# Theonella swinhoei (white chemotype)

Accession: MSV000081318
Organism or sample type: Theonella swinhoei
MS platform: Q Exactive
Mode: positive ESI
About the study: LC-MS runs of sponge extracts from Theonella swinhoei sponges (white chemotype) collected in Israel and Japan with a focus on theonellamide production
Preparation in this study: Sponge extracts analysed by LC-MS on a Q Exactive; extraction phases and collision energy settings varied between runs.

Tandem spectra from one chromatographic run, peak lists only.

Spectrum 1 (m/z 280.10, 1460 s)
(90.9482 3) / (107.0859 2) / (118.9428 19) / (135.0805 6) / (136.9532 15) / (149.0233 53) / (150.0266 5) / (160.9894 45) / (161.9919 3) / (177.0049 4) / (179.0001 100) / (180.0025 7) / (197.0106 3) / (230.8680 3)

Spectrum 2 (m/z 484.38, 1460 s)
(108.0860 3) / (113.0599 3) / (115.0759 3) / (117.0913 8) / (133.0860 35) / (134.0892 2) / (141.1635 2) / (175.1328 2) / (177.1122 6) / (184.0732 3) / (227.2005 100) / (228.2039 20) / (257.9585 2) / (425.1397 4)

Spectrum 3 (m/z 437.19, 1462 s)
(98.9847 1) / (107.0302 2) / (113.0601 3) / (119.0857 2) / (120.0892 2) / (125.0000 5) / (129.0430 2) / (133.0861 4) / (169.0260 2) / (199.1693 6) / (227.2005 100) / (228.2039 12) / (357.2607 5) / (437.1919 60)

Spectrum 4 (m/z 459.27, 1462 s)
(98.9847 9) / (119.0858 10) / (125.0001 100) / (129.0431 3) / (133.0861 38) / (169.0261 47) / (177.1121 5) / (187.0366 3) / (213.0524 9) / (227.2000 5) / (231.0633 5) / (257.0781 5) / (275.0890 4) / (319.1153 5)

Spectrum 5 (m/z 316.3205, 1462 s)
(57.0707 8) / (69.0706 1) / (70.0659 4) / (71.0863 8) / (83.0863 1) / (85.1018 5) / (88.0763 18) / (89.0603 1) / (95.0860 2) / (100.0762 1) / (106.0867 42) / (107.0909 2) / (298.3097 5) / (316.3207 100)

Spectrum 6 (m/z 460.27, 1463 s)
(98.9846 9) / (117.0912 5) / (119.0857 16) / (125.0000 100) / (133.0860 37) / (169.0260 46) / (177.1123 6) / (213.0522 7) / (227.2009 5) / (231.0628 4) / (257.0779 5) / (275.0889 4) / (319.1147 6) / (359.0283 13)

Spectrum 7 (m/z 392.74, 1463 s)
(87.0446 2) / (89.0603 5) / (107.0300 1) / (125.0000 4) / (129.0431 1) / (133.0859 2) / (149.0233 100) / (150.0267 10) / (151.0283 1) / (167.0339 6) / (169.0259 2) / (199.1694 2) / (227.2004 33) / (228.2039 1)

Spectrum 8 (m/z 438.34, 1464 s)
(113.0602 3) / (117.0914 2) / (125.0000 6) / (129.0432 2) / (133.0860 40) / (141.1640 3) / (149.0236 3) / (169.0257 2) / (177.1121 9) / (199.1693 4) / (227.2004 100) / (228.2038 18) / (283.1761 2) / (357.2609 4)

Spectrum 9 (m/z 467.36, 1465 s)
(133.0861 24) / (177.1126 4) / (184.0731 4) / (199.1692 6) / (227.2004 100) / (228.2041 21) / (282.2789 5) / (300.2893 4) / (332.2795 4) / (344.3159 8) / (376.3055 6) / (388.3434 5) / (432.3706 5) / (458.3854 5)

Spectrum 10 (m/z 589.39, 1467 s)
(125.0001 10) / (133.0861 5) / (169.0261 6) / (173.0594 1) / (177.1123 1) / (199.1692 4) / (200.1726 3) / (227.2005 12) / (228.2039 13) / (229.2066 7) / (230.2094 2) / (437.1933 4) / (438.1958 2) / (589.3922 100)

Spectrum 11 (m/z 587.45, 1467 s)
(133.0859 1) / (147.1014 2) / (199.1694 6) / (227.2005 100) / (228.2038 78) / (229.2065 10) / (230.2092 1) / (437.1906 1)

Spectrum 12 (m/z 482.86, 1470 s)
(113.0599 4) / (115.0757 3) / (117.0913 9) / (133.0860 25) / (175.1328 3) / (177.1121 6) / (184.0731 3) / (199.1691 10) / (200.1726 2) / (227.2004 100) / (228.2039 17) / (401.2886 4) / (425.1407 2) / (481.2551 3)

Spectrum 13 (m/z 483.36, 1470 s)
(113.0601 4) / (115.0756 4) / (117.0913 9) / (125.0001 2) / (133.0860 31) / (175.1328 3) / (177.1120 6) / (184.0734 3) / (199.1694 7) / (227.2005 100) / (228.2039 19) / (401.2861 5) / (425.1373 3) / (481.2518 2)

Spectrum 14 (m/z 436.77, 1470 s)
(107.0859 3) / (119.0858 30) / (120.0891 20) / (121.0924 5) / (125.0000 6) / (133.0860 5) / (135.0804 11) / (136.0838 7) / (169.0260 3) / (199.1690 7) / (227.2003 100) / (228.2038 4) / (303.1199 4) / (357.2609 5)

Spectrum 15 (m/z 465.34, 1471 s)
(117.0909 2) / (119.0857 4) / (125.0000 2) / (133.0860 16) / (135.0807 3) / (167.0553 2) / (177.1120 3) / (223.0635 2) / (227.2005 100) / (228.2038 16) / (299.0620 2) / (359.0291 2) / (360.0292 4) / (361.0266 3)

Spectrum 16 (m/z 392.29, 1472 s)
(87.0446 1) / (89.0603 5) / (125.0001 4) / (129.0429 1) / (133.0861 2) / (149.0234 100) / (150.0267 11) / (151.0283 1) / (167.0339 6) / (169.0259 2) / (199.1694 4) / (227.2005 29) / (313.2353 1)

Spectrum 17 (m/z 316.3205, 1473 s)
(57.0707 9) / (69.0706 1) / (70.0659 5) / (71.0863 8) / (83.0861 1) / (85.1019 5) / (88.0763 19) / (100.0763 1) / (102.0919 1) / (106.0867 44) / (107.0903 1) / (135.0807 2) / (298.3103 4) / (316.3207 100)

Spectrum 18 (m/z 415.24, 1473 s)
(89.0602 2) / (91.0548 3) / (107.0859 5) / (119.0858 100) / (120.0890 11) / (125.0000 1) / (129.0549 1) / (133.0649 2) / (135.0805 14) / (136.0838 2) / (267.1213 1)

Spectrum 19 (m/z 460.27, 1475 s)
(98.9846 9) / (117.0915 5) / (119.0858 30) / (125.0000 100) / (133.0860 33) / (135.0806 7) / (169.0260 47) / (177.1119 5) / (213.0521 7) / (227.2007 5) / (257.0792 4) / (275.0892 5) / (319.1148 5) / (359.0283 13)

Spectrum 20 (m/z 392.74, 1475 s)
(87.0446 2) / (89.0603 4) / (107.0302 1) / (125.0000 4) / (129.0431 2) / (133.0860 2) / (149.0234 100) / (150.0267 10) / (151.0290 1) / (167.0339 6) / (169.0259 2) / (199.1692 3) / (227.2005 31) / (228.2046 1)

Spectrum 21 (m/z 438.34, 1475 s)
(113.0601 5) / (119.0856 2) / (125.0000 5) / (133.0860 36) / (141.1635 3) / (149.0232 3) / (169.0260 2) / (177.1120 7) / (185.1897 3) / (199.1693 10) / (227.2005 100) / (228.2040 18) / (303.1212 4) / (357.2622 4)

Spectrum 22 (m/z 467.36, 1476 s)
(103.0759 5) / (105.0341 3) / (113.0603 3) / (119.0861 2) / (125.0000 6) / (129.0434 3) / (133.0860 24) / (169.0261 4) / (177.1122 4) / (184.0731 3) / (199.1696 4) / (213.1853 3) / (227.2005 100) / (228.2040 18)

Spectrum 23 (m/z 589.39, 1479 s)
(125.0000 12) / (133.0860 7) / (169.0261 6) / (177.1125 2) / (199.1692 5) / (200.1729 3) / (227.2004 12) / (228.2039 14) / (229.2066 8) / (230.2092 3) / (307.2632 1) / (437.1930 4) / (438.1961 2) / (589.3922 100)

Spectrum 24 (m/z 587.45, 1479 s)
(133.0863 2) / (147.1016 1) / (199.1692 7) / (200.1732 1) / (227.2006 100) / (228.2039 76) / (229.2065 10) / (437.1933 2)

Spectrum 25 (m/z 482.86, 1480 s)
(113.0602 3) / (115.0758 3) / (117.0913 8) / (124.9999 3) / (133.0861 26) / (177.1122 5) / (184.0732 3) / (199.1693 8) / (227.2005 100) / (228.2039 16) / (401.2874 6) / (402.2915 2) / (425.1396 3) / (481.2542 4)

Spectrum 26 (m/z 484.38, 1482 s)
(113.0601 4) / (115.0756 3) / (117.0913 8) / (133.0860 35) / (134.0895 2) / (141.1635 2) / (175.1329 2) / (177.1121 8) / (184.0739 3) / (199.1691 2) / (227.2004 100) / (228.2039 22) / (257.9582 2) / (425.1385 4)

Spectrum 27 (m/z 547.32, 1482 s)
(117.0915 3) / (125.0001 62) / (132.1024 4) / (133.0860 21) / (169.0261 35) / (177.1118 6) / (213.0526 6) / (227.2004 3) / (231.0631 3) / (257.0779 3) / (275.0888 2) / (301.1054 2) / (307.2635 3) / (545.3661 100)

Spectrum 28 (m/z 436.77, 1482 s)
(107.0302 4) / (113.0601 2) / (119.0858 7) / (120.0891 5) / (125.0000 8) / (129.0431 3) / (133.0861 6) / (135.0805 3) / (151.0560 2) / (169.0260 5) / (199.1692 8) / (227.2004 100) / (228.2038 4) / (357.2609 9)

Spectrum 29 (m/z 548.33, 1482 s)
(117.0915 4) / (119.0859 4) / (125.0000 100) / (129.0434 3) / (132.1023 5) / (133.0860 31) / (169.0260 52) / (177.1118 8) / (213.0520 9) / (221.9607 5) / (227.2000 5) / (257.0782 7) / (307.2623 4) / (546.3696 44)

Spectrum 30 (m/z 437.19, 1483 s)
(98.9847 2) / (107.0302 3) / (113.0599 3) / (119.0858 2) / (125.0000 9) / (129.0430 4) / (133.0860 5) / (151.0561 2) / (169.0259 4) / (199.1693 9) / (227.2004 100) / (228.2038 12) / (357.2606 7) / (437.1910 51)

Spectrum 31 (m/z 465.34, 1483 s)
(113.0600 2) / (117.0913 1) / (119.0859 1) / (125.0001 2) / (133.0860 15) / (177.1121 2) / (223.0635 2) / (225.0425 2) / (227.2005 100) / (228.2038 17) / (299.0608 3) / (359.0276 2) / (360.0287 3) / (361.0266 3)

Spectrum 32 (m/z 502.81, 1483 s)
(107.0303 5) / (113.0600 7) / (117.0913 4) / (119.0858 4) / (125.0000 100) / (129.0430 5) / (133.0860 26) / (151.0561 3) / (169.0260 48) / (177.1121 7) / (213.0523 9) / (231.0629 4) / (257.0777 6) / (275.0884 3)

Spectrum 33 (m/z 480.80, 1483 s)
(113.0600 2) / (117.0913 3) / (125.0000 5) / (133.0859 4) / (169.0260 2) / (184.0735 3) / (199.1692 13) / (223.0634 3) / (227.2003 100) / (228.2037 4) / (299.0612 4) / (323.0865 3) / (401.2869 11) / (402.2902 3)

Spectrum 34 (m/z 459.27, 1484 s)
(98.9846 10) / (107.0300 4) / (119.0857 6) / (125.0000 100) / (129.0430 4) / (133.0861 35) / (169.0261 48) / (177.1116 4) / (187.0365 4) / (213.0522 9) / (231.0627 3) / (257.0785 5) / (275.0880 4) / (319.1153 6)

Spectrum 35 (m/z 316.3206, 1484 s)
(57.0707 9) / (70.0659 6) / (71.0863 9) / (81.0707 1) / (85.1018 5) / (88.0763 20) / (95.0860 1) / (100.0762 1) / (106.0867 44) / (107.0905 2) / (256.2633 2) / (296.2945 1) / (298.3102 4) / (316.3207 100)

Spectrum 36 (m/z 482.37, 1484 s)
(113.0602 2) / (115.0755 3) / (117.0914 6) / (124.9999 4) / (133.0860 21) / (169.0258 2) / (177.1121 4) / (184.0728 3) / (199.1692 7) / (227.2004 100) / (228.2038 16) / (299.0615 2) / (401.2874 6) / (425.1386 3)

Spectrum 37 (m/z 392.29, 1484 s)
(85.1018 2) / (87.0447 2) / (89.0603 7) / (107.0302 2) / (125.0000 5) / (129.0431 3) / (133.0860 3) / (149.0233 100) / (150.0266 10) / (167.0338 6) / (169.0261 3) / (199.1692 3) / (227.2004 32) / (313.2340 1)

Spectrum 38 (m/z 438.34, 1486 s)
(107.0301 3) / (113.0600 3) / (117.0915 3) / (125.0000 10) / (129.0432 3) / (133.0859 39) / (141.1636 2) / (151.0559 3) / (169.0260 4) / (177.1120 8) / (199.1693 7) / (227.2003 100) / (228.2038 18) / (357.2605 7)

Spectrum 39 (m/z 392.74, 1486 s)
(87.0446 2) / (89.0602 8) / (107.0302 2) / (125.0000 7) / (129.0430 2) / (133.0860 4) / (149.0233 100) / (150.0267 10) / (167.0339 6) / (169.0261 3) / (199.1691 5) / (227.2004 38) / (228.2034 2) / (313.2343 2)

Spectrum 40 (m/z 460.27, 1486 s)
(98.9846 11) / (107.0301 7) / (119.0856 4) / (124.9999 100) / (129.0428 6) / (133.0860 32) / (169.0259 45) / (177.1122 5) / (187.0362 4) / (213.0523 9) / (227.2012 5) / (257.0785 4) / (319.1144 6) / (359.0278 10)

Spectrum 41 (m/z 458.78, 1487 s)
(98.9846 10) / (107.0301 7) / (113.0601 5) / (125.0000 100) / (129.0430 7) / (133.0860 35) / (151.0560 5) / (169.0260 49) / (177.1120 5) / (213.0519 9) / (231.0631 4) / (257.0788 5) / (275.0882 4) / (319.1142 6)

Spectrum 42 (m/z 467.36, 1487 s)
(103.0757 2) / (105.0338 2) / (107.0302 2) / (113.0599 2) / (117.0913 3) / (125.0000 4) / (133.0860 20) / (169.0261 2) / (173.0585 2) / (177.1120 3) / (184.0732 2) / (199.1689 2) / (227.2003 100) / (228.2037 19)

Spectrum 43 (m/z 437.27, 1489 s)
(98.9847 3) / (107.0302 5) / (113.0599 3) / (116.0354 1) / (125.0000 13) / (129.0430 5) / (133.0860 6) / (151.0560 3) / (169.0260 6) / (199.1692 7) / (227.2004 100) / (228.2037 14) / (303.1200 1) / (357.2607 7)

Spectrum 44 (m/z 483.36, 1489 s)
(107.0303 3) / (113.0601 3) / (115.0754 3) / (117.0912 6) / (124.9999 6) / (133.0860 28) / (177.1120 6) / (184.0732 3) / (199.1690 5) / (227.2004 100) / (228.2039 16) / (401.2884 4) / (425.1378 3) / (481.2531 3)

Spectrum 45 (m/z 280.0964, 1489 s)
(57.0707 12) / (72.9378 3) / (90.9482 7) / (118.9428 50) / (136.9532 44) / (149.0233 77) / (150.0266 8) / (160.9895 46) / (161.9920 3) / (177.0050 4) / (179.0001 100) / (180.0024 7) / (197.0107 3) / (230.8681 3)

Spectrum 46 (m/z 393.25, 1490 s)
(85.1018 3) / (87.0447 4) / (89.0603 11) / (107.0301 3) / (125.0000 13) / (129.0429 4) / (133.0860 5) / (149.0233 100) / (150.0266 12) / (167.0339 5) / (169.0260 6) / (199.1690 4) / (227.2004 49) / (228.2041 7)

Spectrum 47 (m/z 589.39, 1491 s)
(125.0000 23) / (133.0860 11) / (169.0260 12) / (177.1126 3) / (199.1692 10) / (200.1727 7) / (213.0522 4) / (227.2005 14) / (228.2038 15) / (229.2066 9) / (230.2097 4) / (257.0779 2) / (307.2623 2) / (589.3921 100)

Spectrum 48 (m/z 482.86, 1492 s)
(107.0301 5) / (117.0913 6) / (125.0000 11) / (129.0429 4) / (133.0860 27) / (169.0259 4) / (177.1121 6) / (184.0734 3) / (199.1691 8) / (227.2004 100) / (228.2037 17) / (401.2871 8) / (425.1389 4) / (481.2541 5)

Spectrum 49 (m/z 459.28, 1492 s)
(98.9845 10) / (107.0301 11) / (116.0355 4) / (125.0000 100) / (129.0430 10) / (133.0860 32) / (151.0560 5) / (169.0260 52) / (177.1122 5) / (213.0521 8) / (231.0624 4) / (257.0789 4) / (275.0894 4) / (319.1158 5)

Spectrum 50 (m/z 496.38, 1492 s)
(103.0758 5) / (105.0340 2) / (107.0300 2) / (109.1016 1) / (113.0602 3) / (125.0000 6) / (133.0861 9) / (169.0258 2) / (173.0585 1) / (177.1121 2) / (197.1543 2) / (199.1692 100) / (227.2004 100) / (228.2037 17)

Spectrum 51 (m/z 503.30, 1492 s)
(107.0304 5) / (113.0599 3) / (117.0916 4) / (125.0000 100) / (129.0428 6) / (133.0860 23) / (151.0556 4) / (169.0260 47) / (170.0296 3) / (177.1122 6) / (213.0520 8) / (231.0632 4) / (257.0779 6) / (363.1408 2)

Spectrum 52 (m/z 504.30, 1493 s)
(107.0302 5) / (113.0599 2) / (117.0914 3) / (119.0858 3) / (125.0000 100) / (129.0431 4) / (133.0861 24) / (151.0560 3) / (169.0260 47) / (173.0708 3) / (177.1121 6) / (213.0523 8) / (231.0626 4) / (257.0781 5)

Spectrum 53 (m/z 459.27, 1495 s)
(98.9847 10) / (107.0301 13) / (116.0352 5) / (125.0000 100) / (129.0430 11) / (133.0861 30) / (151.0559 6) / (169.0260 50) / (177.1120 5) / (213.0522 10) / (231.0628 4) / (257.0779 6) / (275.0893 4) / (319.1143 5)

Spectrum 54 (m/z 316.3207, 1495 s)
(57.0707 9) / (70.0659 5) / (71.0863 8) / (81.0705 1) / (85.1017 5) / (88.0763 19) / (102.0917 1) / (106.0867 42) / (107.0905 2) / (227.2006 1) / (298.3098 5) / (299.3131 1) / (314.3059 1) / (316.3207 100)

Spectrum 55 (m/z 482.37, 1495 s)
(107.0302 4) / (117.0913 5) / (125.0001 12) / (129.0431 4) / (133.0860 23) / (169.0262 5) / (177.1121 6) / (184.0731 4) / (199.1691 9) / (227.2004 100) / (228.2039 16) / (299.0610 3) / (401.2873 10) / (425.1390 4)

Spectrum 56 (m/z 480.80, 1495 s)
(107.0303 5) / (125.0000 11) / (129.0430 5) / (133.0861 6) / (151.0561 3) / (169.0260 5) / (184.0734 3) / (199.1693 8) / (223.0637 4) / (227.2005 100) / (228.2037 4) / (299.0616 4) / (401.2871 11) / (402.2901 3)

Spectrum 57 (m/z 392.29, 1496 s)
(85.1017 4) / (89.0603 13) / (98.9847 3) / (107.0301 5) / (125.0000 16) / (129.0430 5) / (133.0861 7) / (149.0233 100) / (150.0266 9) / (151.0557 3) / (167.0339 6) / (169.0260 8) / (199.1691 4) / (227.2004 32)

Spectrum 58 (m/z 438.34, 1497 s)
(98.9847 8) / (107.0302 17) / (113.0602 4) / (116.0355 6) / (125.0000 39) / (129.0430 15) / (133.0860 48) / (151.0561 9) / (169.0260 18) / (177.1122 10) / (199.1693 6) / (227.2004 100) / (228.2041 16) / (357.2605 9)

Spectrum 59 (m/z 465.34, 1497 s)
(107.0302 3) / (125.0000 7) / (129.0430 4) / (133.0861 16) / (151.0560 3) / (169.0261 4) / (177.1123 3) / (223.0631 2) / (225.0427 3) / (227.2005 100) / (228.2039 15) / (299.0610 4) / (360.0288 3) / (361.0269 3)

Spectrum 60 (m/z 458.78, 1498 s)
(98.9847 11) / (107.0302 11) / (116.0355 5) / (125.0001 100) / (129.0431 10) / (133.0861 31) / (151.0559 5) / (169.0261 49) / (177.1122 5) / (187.0372 4) / (213.0524 10) / (231.0627 4) / (257.0781 5) / (319.1151 5)

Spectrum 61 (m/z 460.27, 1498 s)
(98.9847 11) / (107.0302 9) / (116.0355 4) / (125.0001 100) / (129.0430 10) / (133.0861 30) / (151.0561 6) / (169.0261 47) / (177.1124 5) / (213.0523 7) / (231.0630 3) / (257.0780 5) / (319.1147 5) / (359.0278 6)

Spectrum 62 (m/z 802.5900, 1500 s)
(173.0598 5) / (227.2005 100) / (432.3680 3) / (476.3941 5) / (502.4101 3) / (520.4203 6) / (546.4354 3) / (564.4477 5) / (602.3743 4) / (608.4742 4) / (740.5515 3) / (784.5776 19) / (785.5818 10) / (802.5886 21)

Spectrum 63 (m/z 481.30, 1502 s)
(107.0302 3) / (125.0000 6) / (129.0430 3) / (133.0860 4) / (169.0259 3) / (184.0732 3) / (199.1693 7) / (223.0634 3) / (227.2004 100) / (228.2038 13) / (299.0612 4) / (323.0861 3) / (401.2871 10) / (402.2895 3)

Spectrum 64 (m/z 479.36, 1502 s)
(107.0302 8) / (125.0000 18) / (129.0430 9) / (133.0860 8) / (151.0561 5) / (169.0260 9) / (199.1693 23) / (223.0636 10) / (225.0428 5) / (227.2005 100) / (228.2039 17) / (299.0614 14) / (323.0862 7) / (401.2871 35)

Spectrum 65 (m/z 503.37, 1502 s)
(113.0601 3) / (115.0756 3) / (117.0915 6) / (119.0860 4) / (125.0000 100) / (133.0861 23) / (169.0260 45) / (177.1124 6) / (187.0367 2) / (213.0524 9) / (231.0635 3) / (257.0777 5) / (301.1053 3) / (501.3397 10)

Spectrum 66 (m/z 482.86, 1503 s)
(113.0600 2) / (117.0912 5) / (124.9999 5) / (133.0860 24) / (169.0260 3) / (177.1121 5) / (184.0731 3) / (199.1693 8) / (227.2004 100) / (228.2038 20) / (401.2866 9) / (402.2904 3) / (425.1386 4) / (481.2541 4)

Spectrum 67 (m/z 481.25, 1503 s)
(107.0301 2) / (125.0001 5) / (133.0860 3) / (169.0260 2) / (184.0735 3) / (199.1694 11) / (223.0633 3) / (227.2005 100) / (228.2039 14) / (299.0614 3) / (323.0860 2) / (401.2870 9) / (402.2904 2) / (481.2541 6)

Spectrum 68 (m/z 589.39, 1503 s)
(125.0000 62) / (133.0860 19) / (169.0260 33) / (177.1119 5) / (199.1691 12) / (200.1730 9) / (213.0526 7) / (227.2004 11) / (228.2040 10) / (229.2063 7) / (230.2084 3) / (257.0782 5) / (307.2632 3) / (589.3922 100)

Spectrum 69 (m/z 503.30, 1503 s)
(115.0759 1) / (117.0911 6) / (119.0855 6) / (125.0001 100) / (126.0035 2) / (133.0860 24) / (169.0262 47) / (177.1125 7) / (213.0530 9) / (231.0630 3) / (257.0781 6) / (275.0882 3) / (501.3374 7) / (503.3065 2)

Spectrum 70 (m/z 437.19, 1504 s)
(98.9847 5) / (107.0302 13) / (116.0354 4) / (125.0001 27) / (129.0430 12) / (133.0861 9) / (151.0560 7) / (169.0260 13) / (199.1693 8) / (213.0522 2) / (227.2005 100) / (228.2039 13) / (357.2525 13) / (358.2565 3)

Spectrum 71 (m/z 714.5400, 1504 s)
(227.2005 100) / (432.3666 5) / (458.3833 9) / (476.3946 14) / (477.3979 5) / (502.4090 8) / (514.3235 7) / (520.4208 10) / (521.4235 5) / (652.4995 11) / (653.5038 4) / (696.5253 34) / (697.5291 15) / (714.5359 38)

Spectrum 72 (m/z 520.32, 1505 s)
(117.0913 7) / (125.0000 100) / (133.0860 37) / (169.0260 73) / (177.1121 13) / (213.0521 20) / (231.0626 8) / (257.0782 16) / (275.0882 7) / (299.0613 13) / (301.1050 6) / (319.1150 5) / (363.1408 10) / (503.2979 17)

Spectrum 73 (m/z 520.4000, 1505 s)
(117.0913 7) / (125.0000 100) / (133.0860 38) / (169.0260 70) / (177.1122 13) / (213.0522 19) / (231.0628 7) / (257.0782 15) / (275.0886 7) / (299.0614 15) / (301.1048 8) / (319.1151 5) / (363.1412 12) / (503.2979 16)

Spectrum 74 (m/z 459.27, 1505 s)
(98.9847 9) / (107.0303 5) / (117.0915 3) / (125.0000 100) / (129.0425 4) / (133.0860 29) / (169.0260 43) / (177.1123 5) / (187.0369 3) / (213.0522 9) / (231.0637 4) / (257.0785 4) / (275.0880 5) / (319.1153 6)

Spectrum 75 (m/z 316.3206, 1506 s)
(57.0707 10) / (70.0659 5) / (71.0863 7) / (74.0609 1) / (85.1017 5) / (88.0763 22) / (95.0860 2) / (106.0867 42) / (107.0903 2) / (134.0812 2) / (225.0424 2) / (227.2002 1) / (298.3098 5) / (316.3207 100)

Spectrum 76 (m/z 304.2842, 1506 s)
(56.0503 30) / (57.0707 60) / (58.0660 33) / (71.0863 63) / (74.0607 57) / (85.1018 32) / (111.0444 49) / (111.1172 20) / (122.0814 100) / (129.0548 15) / (129.0912 19) / (157.0860 59) / (256.2633 32) / (304.2843 51)

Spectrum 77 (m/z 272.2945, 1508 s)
(57.0707 64) / (58.0659 32) / (62.0608 56) / (69.0706 13) / (71.0863 57) / (72.0451 15) / (85.1018 34) / (88.0762 16) / (90.0555 36) / (95.0861 12) / (244.2632 22) / (254.2473 23) / (270.2789 35) / (272.2943 100)

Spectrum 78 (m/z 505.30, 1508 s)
(115.0756 2) / (117.0912 4) / (119.0856 9) / (124.9999 100) / (126.0031 2) / (133.0859 23) / (169.0259 42) / (170.0291 4) / (175.1329 2) / (177.1118 6) / (213.0518 6) / (227.2011 2) / (231.0630 5) / (257.0782 4)

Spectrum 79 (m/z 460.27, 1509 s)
(98.9846 11) / (107.0301 4) / (117.0912 3) / (125.0000 100) / (129.0431 5) / (133.0860 31) / (134.0898 3) / (169.0260 46) / (177.1119 4) / (213.0520 7) / (231.0638 4) / (257.0781 4) / (319.1156 5) / (359.0276 6)

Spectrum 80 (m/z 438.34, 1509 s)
(98.9847 3) / (107.0302 7) / (125.0000 16) / (129.0430 6) / (133.0860 41) / (151.0559 3) / (169.0259 7) / (173.0585 4) / (177.1121 9) / (199.1692 5) / (227.2004 100) / (228.2038 17) / (239.1456 3) / (357.2604 9)

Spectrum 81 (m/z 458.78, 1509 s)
(98.9847 8) / (107.0302 4) / (117.0911 3) / (125.0000 100) / (129.0431 3) / (133.0860 33) / (169.0260 48) / (177.1122 4) / (187.0363 3) / (213.0521 9) / (231.0629 4) / (257.0783 4) / (275.0887 3) / (319.1153 6)

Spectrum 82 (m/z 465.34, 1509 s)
(125.0001 3) / (133.0860 14) / (167.0556 2) / (169.0259 2) / (177.1122 2) / (223.0634 4) / (225.0429 3) / (227.2004 100) / (228.2038 16) / (299.0615 4) / (300.0613 2) / (359.0271 2) / (360.0285 3) / (361.0261 3)

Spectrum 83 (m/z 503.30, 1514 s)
(115.0756 4) / (117.0912 9) / (119.0856 4) / (125.0000 100) / (126.0029 3) / (133.0860 21) / (169.0260 46) / (175.1328 3) / (177.1123 5) / (213.0520 10) / (231.0624 3) / (257.0788 5) / (301.1037 3) / (501.3394 17)

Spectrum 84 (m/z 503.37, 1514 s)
(115.0757 4) / (117.0913 7) / (119.0857 4) / (125.0000 100) / (126.0033 3) / (133.0859 21) / (169.0260 45) / (170.0291 2) / (177.1121 6) / (213.0521 9) / (231.0625 3) / (257.0781 6) / (363.1402 2) / (501.3394 23)

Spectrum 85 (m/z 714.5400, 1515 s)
(227.2004 100) / (388.3419 2) / (432.3683 3) / (458.3816 2) / (476.3950 4) / (502.4104 2) / (514.3216 2) / (520.4197 2) / (564.4507 2) / (652.4955 1) / (696.5251 12) / (697.5291 5) / (698.5328 1) / (714.5356 11)

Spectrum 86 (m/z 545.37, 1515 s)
(113.0603 4) / (125.0001 91) / (133.0860 19) / (169.0261 47) / (177.1119 7) / (199.1693 12) / (200.1723 10) / (213.0518 11) / (227.2004 8) / (228.2039 9) / (229.2071 4) / (257.0785 8) / (301.1043 3) / (545.3660 100)

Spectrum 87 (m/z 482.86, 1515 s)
(117.0913 3) / (124.9999 2) / (133.0860 24) / (177.1120 5) / (184.0727 3) / (199.1691 9) / (227.2004 100) / (228.2038 26) / (229.2053 3) / (323.0853 2) / (401.2867 11) / (402.2923 3) / (425.1393 5) / (481.2539 6)

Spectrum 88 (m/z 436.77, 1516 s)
(98.9846 3) / (107.0301 6) / (116.0353 2) / (125.0001 11) / (129.0431 5) / (133.0860 5) / (151.0560 3) / (169.0261 5) / (173.0575 2) / (199.1693 9) / (227.2005 100) / (228.2040 4) / (357.2608 16) / (358.2646 4)

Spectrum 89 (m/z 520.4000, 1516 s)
(117.0914 8) / (125.0001 100) / (133.0860 32) / (169.0261 72) / (177.1122 13) / (213.0522 19) / (231.0629 9) / (257.0784 16) / (275.0886 6) / (299.0617 10) / (301.1053 7) / (319.1152 6) / (363.1409 12) / (503.2978 18)

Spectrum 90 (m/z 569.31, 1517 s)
(133.0860 3) / (199.1692 14) / (200.1727 2) / (227.2004 100) / (228.2037 17) / (229.2056 1) / (411.1387 1) / (489.3404 5) / (490.3424 2) / (569.3057 3)

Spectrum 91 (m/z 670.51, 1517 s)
(147.1014 2) / (227.2004 100) / (388.3418 2) / (414.3570 2) / (432.3682 3) / (458.3835 4) / (470.2956 2) / (476.3941 6) / (477.3974 1) / (520.4197 2) / (608.4731 3) / (652.4986 13) / (653.5027 6) / (670.5094 13)
